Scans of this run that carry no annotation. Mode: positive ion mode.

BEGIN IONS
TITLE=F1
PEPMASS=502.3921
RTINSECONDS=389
121.066 9
133.085 29
165.092 15
177.113 12
247.205 14
291.234 16
292.231 9
335.258 11
359.205 79
360.209 12
442.325 11
485.348 100
486.350 30
487.358 10
END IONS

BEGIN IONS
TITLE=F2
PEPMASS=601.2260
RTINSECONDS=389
121.100 67
133.084 100
177.110 67
195.006 67
233.079 74
283.865 62
343.202 62
435.240 64
494.300 59
503.805 62
505.287 69
593.916 59
597.888 90
599.363 97
END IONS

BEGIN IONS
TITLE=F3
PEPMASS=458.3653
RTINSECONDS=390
121.066 9
133.086 15
165.088 16
177.115 26
209.118 10
221.135 9
271.154 8
291.232 18
315.179 100
316.183 40
317.187 10
363.310 8
441.321 100
442.325 23
END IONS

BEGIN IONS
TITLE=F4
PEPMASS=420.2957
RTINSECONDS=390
105.031 29
133.104 29
135.114 30
142.058 31
163.100 26
192.140 26
203.112 25
281.171 26
284.083 26
293.139 17
404.264 26
418.256 100
END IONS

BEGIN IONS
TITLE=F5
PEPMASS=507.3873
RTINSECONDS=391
109.102 19
133.084 22
177.111 50
309.208 15
314.249 17
407.333 18
417.238 32
445.816 16
498.854 100
499.357 87
500.363 17
501.336 57
501.844 29
505.857 17
END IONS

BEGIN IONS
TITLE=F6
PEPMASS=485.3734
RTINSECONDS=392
133.088 26
141.114 16
220.973 16
265.158 16
392.750 15
407.335 57
408.337 27
476.841 100
477.346 72
477.849 28
479.324 39
479.821 26
482.398 41
483.181 18
END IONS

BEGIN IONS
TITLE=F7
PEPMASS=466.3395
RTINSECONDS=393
133.086 25
198.965 33
373.217 26
377.214 29
454.832 61
455.324 56
455.835 38
457.307 100
457.811 44
458.813 30
463.299 26
463.341 38
463.845 84
464.345 64
END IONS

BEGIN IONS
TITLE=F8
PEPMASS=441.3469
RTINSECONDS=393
133.087 24
198.991 22
243.149 9
257.254 9
311.117 13
331.168 14
333.092 9
349.224 16
351.206 22
432.817 100
433.319 74
435.295 45
435.797 17
439.192 10
END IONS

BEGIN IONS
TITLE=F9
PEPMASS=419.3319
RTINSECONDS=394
133.089 16
162.103 11
163.071 22
177.113 12
258.261 12
318.196 15
329.186 37
329.693 15
402.292 13
410.803 86
411.304 46
411.805 18
413.284 100
413.777 19
END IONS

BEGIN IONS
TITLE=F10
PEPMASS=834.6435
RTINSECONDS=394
105.031 56
133.086 59
183.086 56
184.072 65
293.227 56
315.187 59
376.218 56
388.193 74
425.269 100
427.128 68
428.152 62
483.355 62
818.596 82
827.025 59
END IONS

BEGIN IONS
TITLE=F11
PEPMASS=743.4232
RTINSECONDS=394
95.087 6
125.098 12
253.150 7
278.229 7
315.099 6
337.101 8
365.122 10
371.325 7
413.229 7
483.369 100
484.368 29
485.368 7
729.546 10
730.556 9
END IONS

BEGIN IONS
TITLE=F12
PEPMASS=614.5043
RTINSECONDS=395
79.033 30
107.048 25
139.084 26
163.110 24
199.131 27
221.142 52
223.152 29
240.858 30
256.963 30
311.239 29
415.256 25
461.465 27
597.447 100
598.463 90
END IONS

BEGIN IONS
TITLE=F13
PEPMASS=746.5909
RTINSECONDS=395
125.095 9
133.084 10
219.121 10
226.081 12
335.089 12
415.251 10
483.367 100
484.375 34
486.393 10
547.334 17
729.541 42
730.546 35
736.535 10
743.394 12
END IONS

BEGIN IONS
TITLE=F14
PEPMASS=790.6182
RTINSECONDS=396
150.088 77
177.110 81
193.015 85
227.134 85
233.075 81
255.061 81
287.248 77
311.299 85
333.188 96
336.028 100
442.860 92
546.045 85
554.309 100
773.563 100
END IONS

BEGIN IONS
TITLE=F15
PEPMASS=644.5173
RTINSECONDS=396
117.090 15
133.086 26
134.098 12
221.139 29
257.243 30
265.163 40
301.275 19
302.270 13
309.186 13
459.276 18
627.469 100
628.470 78
629.436 13
629.473 16
END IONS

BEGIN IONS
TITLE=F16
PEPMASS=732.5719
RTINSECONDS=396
111.115 39
133.086 82
177.111 91
183.210 41
214.051 39
257.249 53
265.166 39
617.359 42
715.518 100
716.526 91
717.514 45
729.478 64
729.531 67
730.540 62
END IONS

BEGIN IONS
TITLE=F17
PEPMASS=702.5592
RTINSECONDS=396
109.102 31
121.105 33
177.112 50
223.158 40
229.812 39
243.153 49
365.137 40
378.210 33
430.207 33
661.923 37
683.472 34
685.504 100
686.505 40
687.543 47
END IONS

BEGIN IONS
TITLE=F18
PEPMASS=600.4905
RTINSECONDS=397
133.086 13
177.112 15
221.139 7
257.247 13
265.165 24
301.272 10
309.191 8
345.296 7
433.351 7
464.031 7
502.819 7
583.440 100
584.443 35
585.444 13
END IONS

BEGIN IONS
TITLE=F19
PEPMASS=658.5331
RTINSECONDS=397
133.085 21
177.113 33
271.261 18
365.137 19
372.168 20
391.880 17
415.234 17
459.272 28
474.726 18
554.374 20
641.487 100
642.478 26
643.480 18
655.438 20
END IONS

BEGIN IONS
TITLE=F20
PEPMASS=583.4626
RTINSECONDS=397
133.085 100
135.103 36
177.114 99
213.221 40
221.140 36
222.138 40
257.246 73
265.159 63
301.270 43
327.193 34
397.249 33
415.256 49
580.415 57
581.228 42
END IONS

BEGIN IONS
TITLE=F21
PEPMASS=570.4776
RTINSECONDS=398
109.065 9
131.074 9
174.994 9
195.120 9
245.079 10
271.268 18
291.201 9
304.132 10
321.755 10
371.228 29
374.781 9
515.515 9
553.432 100
554.429 21
END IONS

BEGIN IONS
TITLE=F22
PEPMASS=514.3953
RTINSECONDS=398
133.087 12
177.112 14
221.135 7
414.764 9
415.259 9
417.239 14
495.390 34
496.396 20
497.383 8
505.866 21
506.365 16
508.341 26
508.842 9
512.414 100
END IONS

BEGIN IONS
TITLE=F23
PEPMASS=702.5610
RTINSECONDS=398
91.051 24
133.085 44
167.010 25
199.123 31
221.137 48
246.045 24
315.294 26
344.150 26
388.801 26
503.315 25
601.326 25
666.463 41
685.512 100
686.514 71
END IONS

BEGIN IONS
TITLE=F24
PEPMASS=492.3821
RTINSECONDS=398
133.085 74
221.140 49
257.253 36
384.244 45
392.754 45
393.747 42
483.852 83
484.354 100
484.854 42
485.346 45
486.330 67
486.828 62
487.335 34
490.321 54
END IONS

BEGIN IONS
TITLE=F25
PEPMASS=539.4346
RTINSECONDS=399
111.116 17
117.092 23
133.086 68
169.197 14
177.112 100
221.138 24
257.247 36
265.163 18
301.273 20
309.188 12
327.203 15
371.225 32
372.228 15
428.259 15
END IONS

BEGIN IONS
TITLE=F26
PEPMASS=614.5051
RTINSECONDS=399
115.109 19
201.120 19
233.066 25
283.169 19
309.198 25
310.290 21
321.195 19
347.281 19
381.233 20
415.251 27
459.268 20
595.349 23
597.456 100
598.456 36
END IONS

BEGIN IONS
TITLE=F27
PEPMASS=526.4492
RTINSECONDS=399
103.039 6
133.086 17
177.114 8
183.209 8
271.246 6
295.183 10
315.285 10
327.201 32
328.204 14
341.183 7
507.373 10
509.405 100
510.409 47
511.405 11
END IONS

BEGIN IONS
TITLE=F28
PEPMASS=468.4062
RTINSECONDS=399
133.086 27
169.195 4
177.112 16
213.224 7
221.137 12
257.248 22
258.249 5
283.175 26
301.275 7
362.223 7
363.307 4
451.363 100
452.365 30
453.367 7
END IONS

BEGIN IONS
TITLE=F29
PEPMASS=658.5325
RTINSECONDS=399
127.145 21
233.066 22
239.093 23
265.170 31
271.255 20
309.189 23
487.758 20
554.440 22
561.396 100
562.419 26
641.485 50
642.483 63
656.493 30
656.996 44
END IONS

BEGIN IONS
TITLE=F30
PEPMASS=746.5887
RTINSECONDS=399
124.116 54
133.085 51
213.058 51
245.135 72
278.194 49
353.215 65
410.319 51
469.891 63
479.281 51
483.361 70
497.808 58
729.539 100
730.535 63
744.498 58
END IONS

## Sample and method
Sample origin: Homo sapiens
Instrument: maXis
Sample: material: skin swab
Project: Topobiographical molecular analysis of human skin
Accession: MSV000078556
